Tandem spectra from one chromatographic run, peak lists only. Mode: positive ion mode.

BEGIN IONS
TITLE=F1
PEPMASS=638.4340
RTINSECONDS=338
88.113 25
223.052 1
335.178 2
453.127 3
509.183 10
565.250 7
621.307 46
638.431 100
END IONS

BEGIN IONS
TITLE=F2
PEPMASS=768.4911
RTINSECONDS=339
162.952 1
184.073 27
185.077 1
709.419 17
709.494 2
766.023 1
766.126 3
768.499 100
END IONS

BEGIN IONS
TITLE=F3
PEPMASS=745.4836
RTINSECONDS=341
184.073 61
219.174 68
604.501 2
616.329 5
620.070 2
728.476 9
745.493 100
END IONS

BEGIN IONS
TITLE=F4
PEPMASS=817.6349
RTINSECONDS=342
179.107 6
184.073 19
217.161 4
219.174 34
364.193 4
564.341 4
576.277 9
634.489 3
688.397 15
730.539 100
744.464 9
744.498 3
758.561 4
759.571 15
800.529 3
817.633 11
END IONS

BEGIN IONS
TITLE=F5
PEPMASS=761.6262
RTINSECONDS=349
184.073 26
703.574 100
END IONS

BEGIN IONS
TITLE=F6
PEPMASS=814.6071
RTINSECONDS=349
184.073 12
631.469 9
755.462 11
756.553 100
END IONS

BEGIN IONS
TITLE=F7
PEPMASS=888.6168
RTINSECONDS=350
184.073 10
627.537 6
628.538 39
830.569 100
888.605 43
END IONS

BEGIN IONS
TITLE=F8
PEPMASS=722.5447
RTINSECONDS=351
102.128 2
184.073 3
280.271 1
346.012 1
462.793 2
502.496 3
502.511 3
520.512 7
581.487 2
621.307 2
656.432 1
664.435 1
682.450 2
693.011 6
720.231 1
722.548 100
END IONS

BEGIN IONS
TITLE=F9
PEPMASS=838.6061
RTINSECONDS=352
184.074 12
780.553 100
838.602 32
END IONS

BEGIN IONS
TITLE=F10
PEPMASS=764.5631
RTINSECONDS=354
184.073 17
337.275 1
579.536 7
623.504 15
706.533 37
764.553 100
END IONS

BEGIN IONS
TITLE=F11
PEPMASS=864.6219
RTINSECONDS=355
184.073 10
806.568 100
864.611 39
END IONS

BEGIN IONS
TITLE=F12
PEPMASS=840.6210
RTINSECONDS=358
184.074 21
657.485 7
781.478 7
782.571 100
END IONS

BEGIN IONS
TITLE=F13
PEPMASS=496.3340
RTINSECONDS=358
104.108 8
184.073 25
283.171 4
301.146 3
313.267 2
314.174 2
414.266 7
414.276 2
435.241 7
478.328 11
478.348 5
479.386 1
496.337 100
END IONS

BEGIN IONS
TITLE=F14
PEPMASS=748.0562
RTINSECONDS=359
184.073 100
185.076 59
186.081 15
546.460 14
568.490 18
669.441 20
670.457 16
687.126 16
707.476 35
728.500 12
728.528 47
729.501 32
729.539 17
729.591 17
741.568 13
744.527 25
744.546 23
744.570 25
END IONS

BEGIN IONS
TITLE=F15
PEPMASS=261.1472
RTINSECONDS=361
98.974 20
98.980 58
99.981 30
102.974 31
140.000 36
141.042 58
159.039 51
160.033 38
201.046 71
201.090 100
201.123 43
END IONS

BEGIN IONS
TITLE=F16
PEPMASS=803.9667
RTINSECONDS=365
125.010 3
184.073 43
185.082 6
782.568 74
783.573 100
784.580 49
800.546 7
END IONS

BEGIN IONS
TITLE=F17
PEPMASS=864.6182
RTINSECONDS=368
184.073 10
806.569 100
864.622 20
END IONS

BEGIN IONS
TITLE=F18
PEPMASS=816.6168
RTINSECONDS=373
184.073 15
758.569 100
782.570 5
783.570 4
816.608 33
END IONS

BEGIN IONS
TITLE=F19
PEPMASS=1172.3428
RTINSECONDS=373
184.075 8
621.483 4
721.474 5
745.479 9
758.569 35
780.550 52
781.555 6
782.568 60
804.551 100
805.550 6
806.553 3
1172.337 94
END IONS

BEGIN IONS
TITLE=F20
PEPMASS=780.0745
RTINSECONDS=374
184.073 40
185.076 4
597.481 4
758.568 65
759.572 100
760.574 56
END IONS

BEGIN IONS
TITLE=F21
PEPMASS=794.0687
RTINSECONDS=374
184.073 60
185.078 11
478.337 10
526.332 8
621.481 19
622.483 12
745.465 10
745.508 8
746.465 12
758.571 21
759.555 10
759.587 17
760.577 21
780.555 12
781.558 26
782.570 100
783.575 84
794.080 12
END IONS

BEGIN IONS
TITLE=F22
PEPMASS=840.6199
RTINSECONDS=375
184.072 11
782.567 100
840.612 30
END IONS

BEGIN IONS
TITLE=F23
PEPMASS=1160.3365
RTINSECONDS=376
184.072 8
597.476 4
721.472 6
758.568 63
780.552 100
781.556 15
782.565 33
804.553 48
1160.336 79
END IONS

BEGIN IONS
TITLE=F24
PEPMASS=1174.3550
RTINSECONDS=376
184.073 16
758.569 100
759.576 32
760.559 4
760.589 5
780.550 35
781.550 38
782.563 79
783.575 12
784.580 5
806.574 10
807.566 8
808.580 74
809.581 12
830.561 21
831.568 24
832.577 12
1174.340 81
END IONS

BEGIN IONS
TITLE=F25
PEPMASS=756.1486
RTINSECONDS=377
184.073 100
END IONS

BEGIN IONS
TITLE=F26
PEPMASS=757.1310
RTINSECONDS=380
125.000 11
184.074 100
309.270 12
502.328 13
575.494 5
628.928 9
727.526 5
END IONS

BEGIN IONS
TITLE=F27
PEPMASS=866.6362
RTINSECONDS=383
184.073 10
808.584 100
866.635 26
END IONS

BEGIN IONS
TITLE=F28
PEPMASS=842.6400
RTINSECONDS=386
184.074 11
659.502 11
783.493 15
784.584 100
END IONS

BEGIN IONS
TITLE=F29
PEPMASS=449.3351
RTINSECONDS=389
59.063 78
59.076 16
165.093 3
350.343 7
449.340 100
END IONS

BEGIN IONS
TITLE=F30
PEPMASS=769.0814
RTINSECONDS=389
125.001 6
184.073 81
185.079 7
186.079 4
548.549 3
570.522 14
579.556 5
623.504 7
694.494 8
694.518 23
731.609 71
733.586 4
747.457 5
747.490 14
747.515 3
753.587 100
754.598 8
769.077 47
END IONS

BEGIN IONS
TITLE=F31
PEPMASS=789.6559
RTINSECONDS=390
184.074 25
606.493 4
730.483 11
731.605 100
END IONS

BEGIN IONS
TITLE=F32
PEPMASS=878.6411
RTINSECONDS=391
184.072 11
820.583 100
861.431 3
878.635 31
END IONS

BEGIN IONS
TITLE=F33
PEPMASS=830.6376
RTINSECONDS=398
184.073 16
647.501 10
771.489 13
772.583 100
END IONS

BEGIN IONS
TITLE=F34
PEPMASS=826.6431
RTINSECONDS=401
184.073 27
185.074 3
766.581 5
766.597 3
768.592 100
818.561 6
END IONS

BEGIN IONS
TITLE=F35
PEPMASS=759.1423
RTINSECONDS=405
125.000 4
184.073 100
185.075 6
END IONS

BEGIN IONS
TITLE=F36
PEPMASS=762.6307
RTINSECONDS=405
124.999 4
184.073 100
185.076 44
186.078 19
760.148 6
END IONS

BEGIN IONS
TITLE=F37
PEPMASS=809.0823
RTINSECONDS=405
184.073 90
185.078 6
504.347 6
577.526 6
578.518 6
599.489 8
625.510 10
673.525 7
674.528 12
723.476 6
760.584 100
761.586 77
762.593 6
782.559 75
783.572 56
797.497 17
798.507 13
809.080 55
END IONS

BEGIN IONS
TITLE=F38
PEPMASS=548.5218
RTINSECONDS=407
133.083 3
133.093 1
193.021 8
195.126 24
305.137 24
306.137 14
349.294 6
492.393 3
531.291 3
548.529 100
END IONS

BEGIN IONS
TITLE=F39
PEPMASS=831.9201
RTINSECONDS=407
184.073 32
185.076 4
810.600 76
811.601 100
812.602 35
END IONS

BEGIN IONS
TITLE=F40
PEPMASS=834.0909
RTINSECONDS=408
184.073 100
649.511 4
650.517 17
773.498 4
774.515 15
798.513 4
810.600 16
811.605 14
832.581 18
834.084 10
END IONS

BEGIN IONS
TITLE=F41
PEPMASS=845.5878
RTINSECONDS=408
184.073 20
758.555 4
758.585 3
786.579 4
786.609 7
787.601 100
834.601 14
END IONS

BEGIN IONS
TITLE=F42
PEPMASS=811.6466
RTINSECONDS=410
86.098 4
125.000 9
184.073 100
184.961 4
185.075 36
525.373 4
809.016 18
END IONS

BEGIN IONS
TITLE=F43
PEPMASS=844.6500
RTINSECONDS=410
184.074 12
786.600 100
844.651 22
END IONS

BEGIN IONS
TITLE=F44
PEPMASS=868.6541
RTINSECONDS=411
184.073 10
810.600 100
868.650 22
END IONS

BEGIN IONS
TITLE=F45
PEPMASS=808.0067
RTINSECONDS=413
184.073 55
185.076 6
786.597 71
787.604 100
788.607 45
END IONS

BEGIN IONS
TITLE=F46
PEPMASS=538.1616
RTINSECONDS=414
147.067 7
149.063 3
221.083 2
223.070 3
267.017 2
281.052 28
282.054 17
283.049 42
326.969 3
327.963 3
328.964 9
341.017 3
343.015 6
416.044 2
417.035 16
505.106 25
521.139 18
538.163 100
END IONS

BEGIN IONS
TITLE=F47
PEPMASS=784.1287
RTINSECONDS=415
125.001 6
184.073 100
185.077 12
721.477 7
759.567 5
762.581 13
774.633 4
780.536 4
780.561 12
END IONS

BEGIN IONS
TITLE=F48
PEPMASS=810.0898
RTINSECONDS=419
184.073 100
604.534 5
625.511 5
626.518 19
649.516 3
749.514 6
750.511 23
773.506 4
774.509 3
786.599 24
787.604 20
808.013 3
808.581 27
810.085 21
END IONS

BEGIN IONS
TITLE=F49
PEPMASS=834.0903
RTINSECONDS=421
184.073 51
627.532 6
628.534 10
649.524 12
650.518 100
651.528 7
675.533 6
773.507 15
774.510 87
775.601 37
799.522 13
808.582 41
809.584 42
810.597 19
811.595 11
831.900 6
832.576 20
834.080 52
END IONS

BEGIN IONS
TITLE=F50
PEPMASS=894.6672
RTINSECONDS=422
184.073 9
836.613 100
894.663 25
END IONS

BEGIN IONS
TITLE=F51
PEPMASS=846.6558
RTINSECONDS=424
184.074 33
641.551 5
663.532 81
759.576 10
787.525 94
787.595 13
788.608 100
END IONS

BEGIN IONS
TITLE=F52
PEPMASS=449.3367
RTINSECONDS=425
59.064 69
102.125 2
336.255 3
350.330 2
350.351 3
449.338 100
END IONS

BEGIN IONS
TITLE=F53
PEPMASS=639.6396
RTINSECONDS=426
88.114 47
264.269 7
516.516 2
534.524 24
552.533 8
639.640 100
END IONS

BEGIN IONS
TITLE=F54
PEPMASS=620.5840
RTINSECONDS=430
89.062 2
133.087 5
177.110 2
195.126 1
239.149 19
299.259 1
421.363 1
525.218 2
574.539 1
603.449 1
603.486 2
620.579 100
END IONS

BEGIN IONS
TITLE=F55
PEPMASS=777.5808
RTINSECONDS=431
184.073 8
185.079 4
294.316 4
295.316 3
307.301 4
308.308 4
385.275 73
386.278 100
392.293 49
393.296 41
508.275 5
509.288 9
592.344 3
635.540 5
636.544 45
759.552 7
END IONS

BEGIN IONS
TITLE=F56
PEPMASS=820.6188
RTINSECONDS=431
184.074 23
762.601 90
820.625 100
END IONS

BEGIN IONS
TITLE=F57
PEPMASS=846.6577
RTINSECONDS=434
184.073 21
763.600 15
787.520 6
788.612 100
END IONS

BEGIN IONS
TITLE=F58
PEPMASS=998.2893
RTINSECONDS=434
223.061 1
266.998 2
281.053 5
297.080 1
341.017 6
355.068 16
371.100 18
429.085 11
445.121 11
503.098 2
503.119 4
519.124 2
519.164 2
593.154 2
741.162 1
947.209 2
963.250 10
998.288 100
END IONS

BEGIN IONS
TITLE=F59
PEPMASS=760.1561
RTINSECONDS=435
124.999 4
184.074 100
185.075 3
END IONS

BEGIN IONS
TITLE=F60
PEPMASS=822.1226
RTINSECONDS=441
184.073 13
605.547 3
627.526 8
650.579 8
751.523 10
763.602 17
774.572 16
788.615 6
810.591 100
811.603 7
822.124 36
END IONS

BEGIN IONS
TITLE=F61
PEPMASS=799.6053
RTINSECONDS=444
184.073 100
391.285 4
392.287 4
627.533 4
751.523 6
781.658 3
788.614 46
799.593 13
END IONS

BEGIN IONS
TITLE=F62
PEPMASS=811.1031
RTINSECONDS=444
146.981 14
184.073 99
605.549 27
627.532 74
628.537 13
751.522 100
752.527 19
788.615 15
811.102 47
END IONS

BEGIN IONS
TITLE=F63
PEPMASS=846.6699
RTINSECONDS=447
184.073 11
788.616 100
846.660 30
END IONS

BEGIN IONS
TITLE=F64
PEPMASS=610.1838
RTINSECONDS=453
147.065 2
221.084 10
266.999 10
281.051 10
313.274 9
326.967 2
337.273 6
355.070 51
371.105 2
400.985 5
415.040 4
489.056 2
575.501 12
577.127 2
610.185 100
END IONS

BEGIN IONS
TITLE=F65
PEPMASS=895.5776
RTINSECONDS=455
184.073 1
627.536 3
654.549 1
751.520 7
751.561 2
778.659 3
784.598 1
794.614 1
796.667 1
808.589 7
810.601 35
821.648 4
821.690 1
835.608 2
835.665 3
837.614 15
837.654 2
895.576 100
END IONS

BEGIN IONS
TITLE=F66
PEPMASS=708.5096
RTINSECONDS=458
439.213 2
495.265 16
551.328 21
607.389 32
663.454 61
708.510 100
END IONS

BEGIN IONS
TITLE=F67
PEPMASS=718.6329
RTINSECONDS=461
100.114 21
184.075 100
185.080 9
577.534 49
611.253 10
701.499 10
END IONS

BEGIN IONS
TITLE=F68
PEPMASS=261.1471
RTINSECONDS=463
98.975 100
99.977 41
141.041 37
158.083 39
159.074 91
160.040 26
201.062 73
201.093 44
END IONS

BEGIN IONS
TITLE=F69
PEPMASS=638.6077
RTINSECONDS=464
282.282 1
283.262 8
311.297 11
338.278 3
339.283 5
339.303 2
340.286 2
340.301 3
341.296 3
453.116 2
509.168 4
509.191 2
603.525 35
603.589 2
620.601 7
621.312 27
621.556 3
638.606 100
END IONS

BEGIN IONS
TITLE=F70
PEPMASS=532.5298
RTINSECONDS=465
55.021 4
89.061 5
115.019 5
133.085 3
143.015 31
151.097 23
161.029 4
315.186 4
329.216 35
333.302 6
347.225 4
347.318 4
403.239 7
515.344 6
515.360 5
515.413 100
532.529 58
END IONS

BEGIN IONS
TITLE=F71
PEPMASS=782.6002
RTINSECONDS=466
184.072 56
361.275 4
362.276 11
363.281 5
420.327 4
421.323 5
599.499 7
641.584 100
723.492 8
END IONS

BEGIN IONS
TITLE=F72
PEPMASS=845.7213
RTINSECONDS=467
184.074 18
758.570 5
786.554 8
787.670 100
845.715 22
END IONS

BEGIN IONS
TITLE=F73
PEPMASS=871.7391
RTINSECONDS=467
184.073 16
812.566 4
813.684 100
871.740 20
END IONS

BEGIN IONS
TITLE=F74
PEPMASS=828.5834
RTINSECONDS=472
184.072 100
185.076 5
605.312 7
645.475 21
648.630 13
666.634 22
687.565 4
687.578 5
760.632 7
769.500 56
769.543 5
785.549 21
811.484 12
819.703 5
820.690 20
821.651 5
821.697 8
825.951 6
END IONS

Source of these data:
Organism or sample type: Rattus norvegicus
Study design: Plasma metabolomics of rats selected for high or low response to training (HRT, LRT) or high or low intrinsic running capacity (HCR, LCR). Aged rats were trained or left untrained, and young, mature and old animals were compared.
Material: plasma
Treatment: untrained control
Time: 4 week of age
Method: RP LC-QTOF
Strain: low capacity runner (LCR)
Sex: Male
Data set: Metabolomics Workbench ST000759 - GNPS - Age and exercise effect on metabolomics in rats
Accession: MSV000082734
